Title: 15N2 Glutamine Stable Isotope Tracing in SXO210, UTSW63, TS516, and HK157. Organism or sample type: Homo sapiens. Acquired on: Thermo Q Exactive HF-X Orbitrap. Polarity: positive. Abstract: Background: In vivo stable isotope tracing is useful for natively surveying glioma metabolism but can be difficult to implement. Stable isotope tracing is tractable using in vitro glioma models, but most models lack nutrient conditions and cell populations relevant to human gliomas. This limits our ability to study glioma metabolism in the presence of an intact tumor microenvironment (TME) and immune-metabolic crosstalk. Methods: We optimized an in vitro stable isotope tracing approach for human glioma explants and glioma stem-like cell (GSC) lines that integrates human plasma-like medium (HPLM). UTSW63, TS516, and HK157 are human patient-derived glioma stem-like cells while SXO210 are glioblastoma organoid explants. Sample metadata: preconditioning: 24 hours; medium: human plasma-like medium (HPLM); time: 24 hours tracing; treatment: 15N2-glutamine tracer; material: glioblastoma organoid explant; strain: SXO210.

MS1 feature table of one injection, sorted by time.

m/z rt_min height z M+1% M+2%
366.026 9.78 3.6e4 - - -
184.063 9.78 3.5e4 - - -
149.071 9.78 3.0e4 - - -
131.117 9.80 9.8e4 - - -
212.087 9.80 8.0e4 - - -
129.102 9.80 4.0e4 - - -
124.087 9.82 6.7e5 1 6 -
212.152 9.82 1.1e5 - - -
212.077 9.82 5.5e4 - - -
115.094 9.82 4.3e4 - - -
207.005 9.82 4.2e4 - - -
103.061 9.82 4.2e4 - - -
476.304 9.82 3.3e4 - - -
200.058 9.84 1.3e5 - - -
193.001 9.84 1.1e5 - - -
405.008 9.84 5.9e4 - - -
122.073 9.84 5.7e4 - - -
212.112 9.84 5.3e4 - - -
186.148 9.84 3.9e4 - - -
89.071 9.86 2.1e5 - - -
225.015 9.86 5.8e4 - - -
364.064 9.86 4.8e4 - - -
184.919 9.86 4.6e4 - - -
236.148 9.86 4.5e4 - - -
212.099 9.88 2.7e5 - - -
283.018 9.88 7.3e4 - - -
127.039 9.88 6.6e4 - - -
154.004 9.88 5.5e4 - - -
147.983 9.88 4.9e4 - - -
199.107 9.88 3.6e4 - - -
281.050 9.88 3.5e4 - - -
81.988 9.88 3.1e4 - - -
336.191 9.90 4.0e4 - - -
448.116 9.92 8.9e4 - - -
182.031 9.92 5.9e4 - - -
225.246 9.94 1.2e5 - - -
118.084 9.94 1.1e5 - - -
209.164 9.94 5.7e4 - - -
86.071 9.94 5.5e4 - - -
150.108 9.94 5.1e4 - - -
278.063 9.94 4.5e4 - - -
120.102 9.94 4.4e4 - - -
149.059 9.94 3.4e4 - - -
190.107 9.94 3.4e4 - - -
196.117 9.94 3.0e4 - - -
391.283 9.96 4.4e4 - - -
114.091 9.98 7.7e5 - - -
124.086 9.98 9.9e4 - - -
179.063 9.98 5.0e4 - - -
178.035 9.98 4.1e4 - - -
144.927 10.00 4.5e5 - - -
322.908 10.00 9.0e4 - - -
118.088 10.00 7.2e4 - - -
320.872 10.00 6.4e4 - - -
178.986 10.00 5.8e4 - - -
118.064 10.00 5.3e4 - - -
214.983 10.00 4.8e4 - - -
300.201 10.00 4.4e4 - - -
239.138 10.00 4.0e4 - - -
222.003 10.00 3.2e4 - - -
122.096 10.00 3.2e4 - - -
314.145 10.01 5.2e4 - - -
126.102 10.03 7.3e5 - - -
124.087 10.03 6.4e5 - - -
164.128 10.03 5.1e5 - - -
78.956 10.03 3.5e5 - - -
76.076 10.03 2.8e5 - - -
142.097 10.03 8.2e4 - - -
194.084 10.03 6.9e4 - - -
547.401 10.03 4.3e4 - - -
100.039 10.03 4.0e4 - - -
200.127 10.03 3.8e4 - - -
397.293 10.03 3.7e4 - - -
155.154 10.03 3.7e4 - - -
459.349 10.03 3.3e4 - - -
132.076 10.05 9.9e4 - - -
233.914 10.05 8.3e4 - - -
112.895 10.05 3.4e4 - - -
468.853 10.07 3.4e4 - - -
162.899 10.07 3.4e4 - - -
91.094 10.07 3.2e4 - - -
150.146 10.07 3.1e4 - - -
400.886 10.09 7.3e4 - - -
465.144 10.09 6.0e4 - - -
370.120 10.09 4.8e4 - - -
73.028 10.09 4.7e4 - - -
518.899 10.11 3.1e4 - - -
122.092 10.13 5.6e4 - - -
101.059 10.13 5.0e4 - - -
215.093 10.13 4.6e4 - - -
141.065 10.13 4.1e4 - - -
213.123 10.13 4.1e4 - - -
104.107 10.15 1.2e5 - - -
209.153 10.15 3.6e4 - - -
371.117 10.15 3.1e4 - - -
139.050 10.17 8.8e4 - - -
139.987 10.17 4.2e4 - - -
270.147 10.17 3.6e4 - - -
281.050 10.17 3.1e4 - - -
186.148 10.17 3.0e4 - - -
